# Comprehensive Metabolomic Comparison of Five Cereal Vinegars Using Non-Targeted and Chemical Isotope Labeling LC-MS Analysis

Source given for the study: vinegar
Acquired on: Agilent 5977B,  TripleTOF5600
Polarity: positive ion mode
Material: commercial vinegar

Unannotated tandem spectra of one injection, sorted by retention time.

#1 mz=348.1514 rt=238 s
<pre>
(70.0700,2)
(84.0833,2)
(164.0780,2)
(231.0693,11)
(248.1031,3)
(249.0806,63)
(285.1138,2)
(295.0945,2)
(330.1476,6)
(348.1485,100)
</pre>

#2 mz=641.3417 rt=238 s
<pre>
(70.0665,7)
(156.0769,16)
(157.0957,6)
(185.0940,14)
(219.1318,10)
(233.1625,8)
(235.1158,12)
(253.1307,21)
(316.1871,98)
(641.3403,100)
</pre>

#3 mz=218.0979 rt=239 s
<pre>
(54.9875,9)
(55.0562,18)
(73.0675,11)
(98.9770,100)
(155.1051,9)
(158.9960,15)
(171.0314,17)
(182.1215,8)
(183.0933,10)
(200.1256,21)
</pre>

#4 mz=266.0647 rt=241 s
<pre>
(56.0531,10)
(65.0403,44)
(93.0353,16)
(97.0294,21)
(119.0146,13)
(121.0264,34)
(165.0164,100)
(174.0533,35)
(202.0520,11)
(230.0391,11)
</pre>

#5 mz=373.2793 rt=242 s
<pre>
(84.0821,100)
(86.0974,24)
(129.1025,80)
(197.1607,27)
(224.1728,21)
(235.1123,16)
(242.1877,15)
(268.9972,36)
(283.0518,15)
(373.2761,62)
</pre>

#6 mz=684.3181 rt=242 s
<pre>
(258.1124,65)
(294.1816,53)
(363.1482,100)
(391.1953,67)
(476.2278,44)
(519.2626,51)
(520.2338,79)
(537.2495,45)
(538.2481,95)
(666.3140,61)
</pre>

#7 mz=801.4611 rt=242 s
<pre>
(292.1393,3)
(361.1879,5)
(389.1947,13)
(409.2048,3)
(412.1447,10)
(412.1646,3)
(506.2704,4)
(587.3203,10)
(603.3175,63)
(801.4508,100)
</pre>

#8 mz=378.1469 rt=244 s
<pre>
(111.0545,14)
(143.0728,23)
(157.0598,63)
(158.0951,100)
(168.0803,36)
(185.1057,23)
(196.0719,31)
(221.0585,27)
(297.1208,15)
(378.1445,43)
</pre>

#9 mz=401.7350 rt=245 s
<pre>
(70.0661,100)
(72.0823,97)
(110.0715,80)
(171.1488,66)
(215.1364,72)
(292.1413,56)
(302.1672,61)
(361.2025,92)
(389.1973,70)
(390.1892,73)
</pre>

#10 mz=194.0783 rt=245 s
<pre>
(53.0414,16)
(55.9407,7)
(58.0671,29)
(77.0371,31)
(91.0567,43)
(107.0478,74)
(135.0433,100)
(148.0770,81)
(176.0699,38)
(194.0772,97)
</pre>

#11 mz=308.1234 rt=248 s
<pre>
(86.0995,22)
(110.0727,44)
(173.1153,13)
(178.0977,100)
(203.0876,45)
(223.0813,52)
(262.0682,27)
(267.0568,22)
(272.0979,39)
(290.1099,68)
</pre>

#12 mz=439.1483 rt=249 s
<pre>
(227.1172,9)
(268.1390,10)
(268.1544,6)
(275.0840,8)
(304.0798,17)
(366.1587,11)
(409.1305,13)
(409.1531,13)
(421.1189,12)
(439.1429,100)
</pre>

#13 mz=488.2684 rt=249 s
<pre>
(70.0670,39)
(86.0975,80)
(134.0499,45)
(186.1150,53)
(199.1842,65)
(217.1183,100)
(227.1684,49)
(244.1319,43)
(298.2107,40)
(341.1755,69)
</pre>

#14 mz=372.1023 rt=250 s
<pre>
(70.0654,13)
(73.0470,26)
(86.0944,15)
(251.9655,40)
(267.0066,14)
(267.9972,100)
(281.0509,14)
(282.0452,28)
(356.0593,42)
(356.0845,17)
</pre>

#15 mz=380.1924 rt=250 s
<pre>
(84.0457,13)
(110.0720,46)
(148.0879,24)
(166.0571,10)
(176.0841,86)
(204.0765,30)
(221.1031,100)
(249.0988,99)
(362.1863,14)
(380.1882,57)
</pre>

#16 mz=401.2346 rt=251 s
<pre>
(70.0669,78)
(72.0824,67)
(110.0710,75)
(167.0914,28)
(171.1471,60)
(215.1382,58)
(292.1436,52)
(302.1635,49)
(361.1992,44)
(389.1944,100)
</pre>

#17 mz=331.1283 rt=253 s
<pre>
(142.0645,4)
(144.0787,7)
(168.0715,10)
(169.0761,100)
(171.0988,4)
(181.0775,3)
(182.0781,6)
(218.0946,3)
(241.0950,17)
(331.1307,81)
</pre>

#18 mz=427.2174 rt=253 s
<pre>
(70.0671,57)
(84.0460,24)
(86.0978,95)
(181.0972,100)
(209.0902,71)
(219.1341,65)
(276.1689,9)
(294.1880,13)
(409.2162,9)
(427.2130,18)
</pre>

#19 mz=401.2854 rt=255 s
<pre>
(70.0674,100)
(72.0826,70)
(110.0725,77)
(171.1486,65)
(215.1376,91)
(292.1378,55)
(302.1595,48)
(361.1924,46)
(389.1873,72)
(401.2832,79)
</pre>

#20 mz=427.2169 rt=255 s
<pre>
(70.0671,54)
(84.0462,25)
(86.0984,100)
(106.0493,7)
(181.0969,97)
(209.0923,78)
(219.1322,52)
(294.1856,18)
(322.1768,8)
(409.2233,6)
</pre>

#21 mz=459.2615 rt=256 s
<pre>
(70.0667,39)
(86.1024,27)
(187.1073,56)
(188.1054,24)
(213.1176,26)
(231.0993,27)
(263.0793,19)
(423.2454,36)
(441.2316,49)
(459.2599,100)
</pre>

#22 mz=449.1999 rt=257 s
<pre>
(230.0896,8)
(237.0817,4)
(249.0818,7)
(316.1614,26)
(344.1584,23)
(362.1688,14)
(387.1939,6)
(387.2174,4)
(431.1806,9)
(449.1973,100)
</pre>

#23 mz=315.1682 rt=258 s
<pre>
(91.0514,7)
(95.0509,11)
(107.0450,9)
(123.0462,15)
(149.1071,8)
(150.1138,14)
(151.1213,65)
(154.0794,7)
(163.1180,7)
(315.1676,100)
</pre>

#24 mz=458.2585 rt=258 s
<pre>
(70.0680,49)
(86.0980,28)
(155.0356,33)
(187.1084,100)
(219.1268,30)
(254.1534,40)
(296.0602,23)
(412.1712,27)
(440.1533,28)
(440.2095,35)
</pre>

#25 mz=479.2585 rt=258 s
<pre>
(86.0997,12)
(110.0714,40)
(120.0812,6)
(156.0771,58)
(211.1022,16)
(253.1184,12)
(298.0474,8)
(461.1531,10)
(462.1993,10)
(479.2537,100)
</pre>

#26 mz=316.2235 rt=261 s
<pre>
(55.0562,14)
(72.0823,100)
(86.0990,3)
(116.0690,4)
(171.1481,65)
(173.1286,6)
(199.1434,20)
(217.1553,13)
</pre>

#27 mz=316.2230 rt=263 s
<pre>
(55.0571,15)
(70.0668,3)
(72.0830,100)
(86.0984,3)
(116.0704,5)
(143.1597,3)
(171.1505,73)
(173.1261,5)
(199.1452,26)
(217.1547,18)
</pre>

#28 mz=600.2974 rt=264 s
<pre>
(200.1004,16)
(268.1621,9)
(270.1098,25)
(287.1341,16)
(296.1604,19)
(313.1925,21)
(424.2228,29)
(481.2442,26)
(565.2751,11)
(582.2881,100)
</pre>

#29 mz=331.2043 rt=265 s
<pre>
(70.0672,39)
(86.1002,17)
(98.9859,12)
(152.1086,15)
(158.0763,21)
(169.0756,100)
(187.1484,12)
(188.1454,15)
(197.1291,46)
(250.1577,10)
</pre>

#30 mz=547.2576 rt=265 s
<pre>
(156.0755,53)
(156.0850,18)
(157.0809,16)
(174.0971,24)
(175.0999,30)
(190.0594,16)
(229.0989,21)
(230.1005,26)
(247.1094,100)
(248.1139,93)
</pre>

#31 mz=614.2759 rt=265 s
<pre>
(186.0883,68)
(197.1271,61)
(225.1237,49)
(299.1740,57)
(410.1770,41)
(410.1988,94)
(450.2055,39)
(467.2184,66)
(596.2585,100)
(614.2833,96)
</pre>

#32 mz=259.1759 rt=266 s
<pre>
(154.0649,22)
(167.0614,20)
(169.0757,16)
(181.0778,26)
(182.0835,100)
(195.0926,38)
(197.0703,35)
(198.0827,15)
(211.0874,52)
(241.0977,26)
</pre>

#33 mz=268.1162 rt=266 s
<pre>
(55.0591,31)
(83.0562,25)
(110.0716,100)
(128.0636,70)
(156.0705,26)
(174.0901,45)
(185.0518,37)
(203.0740,29)
(204.1096,29)
(222.1294,61)
</pre>

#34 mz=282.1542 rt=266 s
<pre>
(55.0209,25)
(69.0373,21)
(85.0277,13)
(87.0451,18)
(97.0275,48)
(115.0371,100)
(146.0592,12)
(175.0596,84)
(247.1157,26)
(249.9869,49)
</pre>

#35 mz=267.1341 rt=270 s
<pre>
(69.0695,3)
(96.0452,31)
(109.0506,7)
(136.0392,18)
(153.0611,3)
(154.0467,4)
(165.0673,7)
(179.0780,4)
(221.1253,100)
(267.1305,67)
</pre>

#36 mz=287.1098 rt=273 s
<pre>
(70.0673,8)
(114.0537,14)
(116.0728,14)
(117.0742,7)
(144.1181,19)
(195.1490,16)
(196.0595,7)
(197.0618,20)
(241.1007,8)
(287.1083,100)
</pre>

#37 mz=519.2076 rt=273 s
<pre>
(70.0674,20)
(84.0471,4)
(147.0663,3)
(167.0786,2)
(233.1299,4)
(279.1337,100)
(281.0593,3)
(292.1514,2)
(338.1385,5)
(465.1986,3)
</pre>

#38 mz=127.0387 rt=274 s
<pre>
(53.0449,76)
(55.0173,14)
(62.9835,45)
(77.0403,100)
(81.0321,85)
</pre>

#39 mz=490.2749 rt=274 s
<pre>
(70.0651,9)
(183.1244,19)
(228.1376,7)
(244.1281,7)
(245.1243,7)
(301.0497,6)
(343.2066,9)
(406.2316,5)
(472.2704,5)
(490.2701,100)
</pre>

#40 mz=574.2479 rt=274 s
<pre>
(70.0673,19)
(136.0744,27)
(136.0848,7)
(167.0671,8)
(203.1026,100)
(209.0961,12)
(269.0897,14)
(366.1725,39)
(556.2363,10)
(574.2463,41)
</pre>

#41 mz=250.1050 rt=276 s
<pre>
(70.0675,3)
(72.0823,4)
(120.0832,7)
(128.0631,7)
(130.0672,13)
(132.0791,5)
(139.0363,7)
(186.1092,19)
(204.0637,5)
(250.1026,100)
</pre>

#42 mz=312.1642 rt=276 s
<pre>
(69.0362,37)
(81.0334,41)
(85.0298,65)
(97.0255,28)
(109.0298,49)
(127.0394,100)
(145.0505,29)
(187.0542,85)
(205.0677,65)
(215.1304,28)
</pre>

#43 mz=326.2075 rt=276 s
<pre>
(70.0671,76)
(86.0966,7)
(98.0605,4)
(116.0691,6)
(126.0520,4)
(169.1429,6)
(183.1487,33)
(211.1432,7)
(229.1528,100)
(326.2037,52)
</pre>

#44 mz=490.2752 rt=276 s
<pre>
(70.0652,15)
(157.1144,9)
(213.1174,16)
(245.1281,19)
(246.1362,24)
(263.1340,26)
(263.1493,10)
(343.1995,11)
(473.2415,18)
(490.2780,100)
</pre>

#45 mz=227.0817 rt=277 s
<pre>
(127.0525,7)
(128.0552,6)
(141.0590,3)
(152.0468,3)
(154.0639,5)
(168.0698,18)
(179.0577,8)
(181.0744,100)
(182.0760,3)
(209.0760,5)
</pre>

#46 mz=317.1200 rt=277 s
<pre>
(55.0534,7)
(70.0666,15)
(86.0993,9)
(142.0887,6)
(158.0293,6)
(171.1080,10)
(186.0169,7)
(253.0489,12)
(299.1008,17)
(317.1194,100)
</pre>

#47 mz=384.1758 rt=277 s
<pre>
(70.0647,36)
(110.0601,100)
(129.1074,33)
(138.0553,51)
(213.1181,42)
(213.1301,29)
(220.0915,21)
(267.0952,21)
(366.1074,21)
(384.1775,46)
</pre>

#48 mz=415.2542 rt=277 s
<pre>
(70.0674,35)
(86.0981,9)
(116.0681,4)
(173.1302,22)
(185.0922,4)
(185.1729,4)
(188.0831,6)
(209.0859,4)
(215.1377,100)
(287.1054,4)
</pre>

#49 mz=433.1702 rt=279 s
<pre>
(70.0633,58)
(144.0779,100)
(171.0912,62)
(202.0377,24)
(224.1022,42)
(231.0607,25)
(284.1206,28)
(289.1537,38)
(301.1386,29)
(415.1616,40)
</pre>

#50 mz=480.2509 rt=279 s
<pre>
(70.0689,69)
(72.0806,18)
(110.0734,17)
(136.0735,100)
(183.1553,22)
(184.1531,22)
(212.1396,39)
(317.1796,57)
(358.0661,41)
(388.1049,42)
</pre>

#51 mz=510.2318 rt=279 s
<pre>
(188.0715,2)
(285.1027,3)
(285.1223,2)
(353.1348,2)
(382.1725,19)
(465.1916,3)
(465.2149,20)
(492.2295,3)
(493.1973,9)
(510.2310,100)
</pre>

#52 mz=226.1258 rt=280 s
<pre>
(77.0420,32)
(79.0568,34)
(91.0531,14)
(106.0655,81)
(133.0508,21)
(134.0610,100)
(152.0685,31)
(180.0629,67)
(194.0101,11)
(210.0334,21)
</pre>

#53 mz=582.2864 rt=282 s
<pre>
(70.0668,9)
(130.0461,6)
(147.0748,15)
(227.1029,9)
(244.1285,100)
(324.1264,9)
(339.1754,11)
(341.1366,4)
(565.2624,7)
(582.2786,8)
</pre>

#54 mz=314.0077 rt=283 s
<pre>
(70.0681,19)
(72.0820,12)
(148.9696,13)
(151.0369,100)
(176.9583,11)
(195.9766,40)
(196.9578,12)
(209.9559,24)
(265.9758,14)
(268.1252,31)
</pre>

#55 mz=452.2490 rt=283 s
<pre>
(72.0828,26)
(110.0719,27)
(156.0752,98)
(166.0626,11)
(170.1130,12)
(237.1329,13)
(255.1362,16)
(255.1495,14)
(381.2160,17)
(452.2439,100)
</pre>

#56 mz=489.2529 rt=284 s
<pre>
(70.0676,24)
(130.0503,12)
(147.0747,18)
(148.0782,7)
(213.1234,39)
(217.1348,8)
(227.1053,11)
(244.1271,100)
(245.1306,84)
(392.1917,11)
</pre>

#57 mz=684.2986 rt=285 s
<pre>
(136.0764,18)
(187.1079,20)
(233.0897,15)
(278.1136,17)
(407.1914,17)
(441.1697,21)
(498.1919,27)
(521.2308,11)
(667.2662,13)
(684.2962,100)
</pre>

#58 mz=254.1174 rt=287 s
<pre>
(167.0734,9)
(170.0945,7)
(192.0790,10)
(193.0880,34)
(194.0958,18)
(206.0820,9)
(208.1104,73)
(209.1185,24)
(236.1093,17)
(254.1157,100)
</pre>

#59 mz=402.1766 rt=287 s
<pre>
(110.0701,100)
(144.0845,43)
(152.0789,78)
(180.0757,78)
(219.0816,36)
(237.0952,29)
(384.1454,18)
(384.1771,27)
(390.1925,18)
(402.1731,33)
</pre>

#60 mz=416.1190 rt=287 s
<pre>
(70.0685,21)
(141.0191,36)
(144.0825,32)
(148.0380,55)
(166.0477,92)
(217.1159,16)
(222.0698,19)
(240.0730,21)
(240.0844,100)
(398.1695,11)
</pre>

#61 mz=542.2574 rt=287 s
<pre>
(144.0824,4)
(151.0455,2)
(169.0548,2)
(247.1076,4)
(282.1443,12)
(301.1010,3)
(379.1936,11)
(399.2052,3)
(445.2144,4)
(542.2548,100)
</pre>

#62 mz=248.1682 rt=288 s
<pre>
(56.0537,7)
(69.0728,23)
(83.0617,21)
(86.0974,72)
(87.1009,7)
(93.0457,15)
(110.0715,100)
(156.0741,79)
(166.0631,8)
(234.1222,7)
</pre>

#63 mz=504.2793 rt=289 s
<pre>
(86.0987,11)
(143.1183,100)
(144.0813,66)
(145.0797,9)
(171.1139,45)
(188.0745,9)
(217.0833,9)
(217.0994,46)
(288.1887,33)
(288.2035,7)
</pre>

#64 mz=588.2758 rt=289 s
<pre>
(144.0810,90)
(171.0961,9)
(217.0969,100)
(218.1035,24)
(255.1382,14)
(283.1336,21)
(372.1901,24)
(496.1104,10)
(544.3013,32)
(588.2713,31)
</pre>

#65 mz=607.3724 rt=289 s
<pre>
(70.0678,7)
(144.0800,61)
(173.0924,9)
(181.1296,8)
(217.0985,100)
(320.1534,13)
(391.1164,8)
(391.1443,8)
(477.0286,16)
(523.2308,7)
</pre>

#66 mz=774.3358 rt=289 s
<pre>
(217.0985,23)
(318.1616,19)
(326.1561,11)
(328.1612,11)
(354.1759,13)
(411.1961,13)
(558.1398,22)
(558.1954,19)
(558.2434,100)
(558.2834,13)
</pre>

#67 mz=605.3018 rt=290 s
<pre>
(143.0754,12)
(144.0789,69)
(217.0976,100)
(221.0980,25)
(249.0895,20)
(266.1202,15)
(377.1380,17)
(377.1535,47)
(490.2340,42)
(605.2988,60)
</pre>

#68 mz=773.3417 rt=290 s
<pre>
(186.0932,9)
(197.1331,13)
(217.0957,12)
(299.1886,19)
(316.1153,26)
(382.2110,6)
(410.2069,44)
(540.2416,11)
(557.2516,100)
(557.2865,19)
</pre>

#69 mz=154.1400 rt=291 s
<pre>
(50.0207,9)
(56.0521,31)
(56.9726,11)
(67.0576,8)
(70.0706,9)
(80.0483,43)
(81.0659,14)
(84.0821,100)
(91.0522,15)
(127.0502,10)
</pre>

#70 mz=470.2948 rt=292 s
<pre>
(70.0660,61)
(130.0835,49)
(137.0571,40)
(144.0775,93)
(147.1187,21)
(183.1123,23)
(185.1671,70)
(197.1262,48)
(213.1531,100)
(217.1040,88)
</pre>

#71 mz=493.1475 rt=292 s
<pre>
(138.9654,25)
(144.0851,30)
(185.0123,100)
(217.0921,12)
(222.1317,12)
(231.0133,25)
(267.0656,18)
(277.0495,46)
(277.0659,48)
(363.0677,16)
</pre>

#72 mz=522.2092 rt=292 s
<pre>
(74.0262,10)
(144.0805,100)
(171.0849,12)
(217.0988,91)
(231.1465,10)
(279.1302,15)
(280.1410,36)
(282.0547,11)
(504.2294,30)
(522.2161,28)
</pre>

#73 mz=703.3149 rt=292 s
<pre>
(86.0959,11)
(144.0851,44)
(187.0732,79)
(217.0973,18)
(262.0935,20)
(332.1368,22)
(421.0342,25)
(486.2266,100)
(487.2276,40)
(557.1800,14)
</pre>

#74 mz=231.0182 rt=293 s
<pre>
(70.0788,35)
(84.9990,37)
(86.0980,100)
(110.9730,37)
(128.1071,22)
(138.9689,16)
(140.0654,18)
(140.0738,23)
(141.0734,36)
(185.0113,97)
</pre>

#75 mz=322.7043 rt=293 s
<pre>
(72.0828,21)
(84.0846,18)
(98.0634,10)
(117.0564,15)
(129.1018,29)
(130.0660,12)
(132.0799,100)
(178.0862,97)
(185.0098,41)
(186.1169,16)
</pre>

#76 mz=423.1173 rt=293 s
<pre>
(70.0666,20)
(116.0696,8)
(138.9716,14)
(141.0222,6)
(183.1535,11)
(185.0110,100)
(213.1233,91)
(231.0162,21)
(277.0593,85)
(331.0789,12)
</pre>

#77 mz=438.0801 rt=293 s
<pre>
(131.9491,21)
(141.9348,12)
(145.9646,11)
(173.9953,100)
(187.9311,16)
(199.9747,12)
(217.9849,88)
(232.0069,94)
(233.9796,13)
(292.0209,26)
</pre>

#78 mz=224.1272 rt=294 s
<pre>
(69.0676,15)
(73.0315,8)
(94.0327,8)
(110.0599,67)
(118.9956,10)
(165.9808,14)
(185.0174,7)
(191.9995,77)
(208.0352,100)
(224.1267,52)
</pre>

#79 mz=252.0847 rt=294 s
<pre>
(70.0717,11)
(83.0532,12)
(124.0805,45)
(140.0723,32)
(160.0735,17)
(180.0670,100)
(206.0832,58)
(234.1147,21)
</pre>

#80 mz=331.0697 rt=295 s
<pre>
(84.9995,15)
(86.0970,5)
(96.9991,8)
(110.9757,14)
(138.9693,24)
(156.9738,5)
(185.0105,100)
(185.1279,15)
(203.0256,6)
(331.0736,5)
</pre>

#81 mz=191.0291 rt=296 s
<pre>
(71.9276,10)
(72.9349,14)
(93.0628,16)
(108.0637,34)
(121.0851,9)
(149.1059,100)
</pre>

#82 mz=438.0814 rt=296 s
<pre>
(156.0742,13)
(173.9970,100)
(199.9747,13)
(217.9902,42)
(232.0025,42)
(240.0718,11)
(244.1319,11)
(292.0076,18)
(292.0201,33)
(420.1932,29)
</pre>

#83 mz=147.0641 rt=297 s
<pre>
(55.0205,67)
(55.9336,4)
(55.9397,16)
(56.9432,2)
(56.9662,9)
(73.0289,100)
(77.0401,14)
(84.0807,5)
(91.0501,3)
(101.0206,68)
</pre>

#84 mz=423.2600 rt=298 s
<pre>
(70.0664,26)
(116.0711,10)
(183.1472,11)
(185.0125,4)
(211.1331,3)
(211.1482,11)
(213.1222,100)
(277.0551,6)
(326.1991,3)
(331.0625,4)
</pre>

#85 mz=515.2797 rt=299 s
<pre>
(70.0673,28)
(84.0457,14)
(141.0675,26)
(153.1027,18)
(186.0951,19)
(192.0649,36)
(208.0738,18)
(229.1523,100)
(497.2592,35)
(497.2754,40)
</pre>

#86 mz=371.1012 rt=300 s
<pre>
(70.0671,20)
(73.0484,26)
(206.9952,13)
(215.1372,55)
(248.9946,9)
(250.9709,45)
(266.9978,100)
(281.0469,19)
(355.0608,30)
(355.0814,16)
</pre>

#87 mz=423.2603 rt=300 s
<pre>
(68.0503,3)
(70.0670,23)
(116.0721,8)
(183.1466,11)
(211.1405,7)
(211.1570,3)
(213.1218,100)
(387.2211,3)
(405.1710,4)
(423.2557,18)
</pre>

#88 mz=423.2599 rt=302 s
<pre>
(70.0657,27)
(116.0697,8)
(183.1445,9)
(211.1449,7)
(213.1218,100)
(239.9857,2)
(313.0322,3)
(405.0803,4)
(405.1657,2)
</pre>

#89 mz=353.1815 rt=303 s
<pre>
(84.0458,34)
(86.0989,44)
(129.0625,14)
(131.0007,5)
(141.0735,7)
(142.0440,7)
(149.0229,10)
(165.0647,8)
(197.1282,100)
(254.0465,3)
</pre>

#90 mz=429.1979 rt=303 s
<pre>
(84.0459,43)
(86.0978,35)
(102.0563,18)
(130.0493,63)
(148.0582,54)
(170.0434,99)
(187.0696,50)
(197.1250,55)
(205.0796,100)
(225.1226,48)
</pre>

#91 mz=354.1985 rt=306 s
<pre>
(84.0429,7)
(146.0576,9)
(197.0890,14)
(197.1283,10)
(219.0463,22)
(241.1128,51)
(267.0511,14)
(310.1609,14)
(310.1816,24)
(354.1942,100)
</pre>

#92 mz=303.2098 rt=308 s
<pre>
(86.0978,5)
(140.0509,7)
(167.0699,5)
(182.0829,7)
(194.0869,5)
(195.0915,100)
(206.0815,12)
(207.0903,13)
(267.1120,5)
(285.1248,37)
</pre>

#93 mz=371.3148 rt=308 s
<pre>
(73.0490,33)
(187.0872,20)
(222.9400,10)
(248.9877,25)
(250.9671,44)
(265.0243,11)
(266.9999,100)
(281.0496,25)
(312.1339,48)
(355.0711,40)
</pre>

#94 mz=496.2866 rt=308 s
<pre>
(70.0685,5)
(86.0984,2)
(140.0803,4)
(158.0906,3)
(175.1193,4)
(197.1338,3)
(255.1432,17)
(272.1702,3)
(478.2205,3)
(496.2859,100)
</pre>

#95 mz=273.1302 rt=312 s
<pre>
(114.0940,57)
(140.0370,84)
(144.0840,43)
(154.0639,44)
(182.0833,36)
(184.0331,78)
(184.0577,72)
(195.0865,50)
(198.0634,100)
(227.0827,80)
</pre>

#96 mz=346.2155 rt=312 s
<pre>
(70.0681,22)
(136.0794,21)
(145.0473,27)
(152.0664,52)
(153.0754,49)
(199.0850,100)
(229.1435,67)
(233.1274,41)
(300.1731,38)
(328.1715,36)
</pre>

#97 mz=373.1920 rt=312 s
<pre>
(164.1243,26)
(226.1143,23)
(252.9595,27)
(252.9722,25)
(267.0177,39)
(268.9980,58)
(327.1848,26)
(327.2004,23)
(357.0585,24)
(373.1947,100)
</pre>

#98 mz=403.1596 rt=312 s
<pre>
(158.0928,52)
(168.0803,40)
(175.0103,100)
(201.1235,37)
(213.0765,50)
(267.0516,34)
(295.0544,47)
(311.0524,33)
(321.0505,31)
(339.0520,76)
</pre>

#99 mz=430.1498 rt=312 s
<pre>
(86.0983,6)
(119.0508,7)
(186.0854,18)
(188.1047,16)
(216.1023,7)
(232.0961,68)
(244.0948,100)
(366.1789,7)
(412.1330,15)
(412.1567,7)
</pre>

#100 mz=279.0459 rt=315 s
<pre>
(57.0716,3)
(65.0407,4)
(77.0375,2)
(93.0350,7)
(121.0282,10)
(149.0227,100)
(171.0325,2)
(183.0295,2)
(201.0448,10)
(216.0888,2)
</pre>
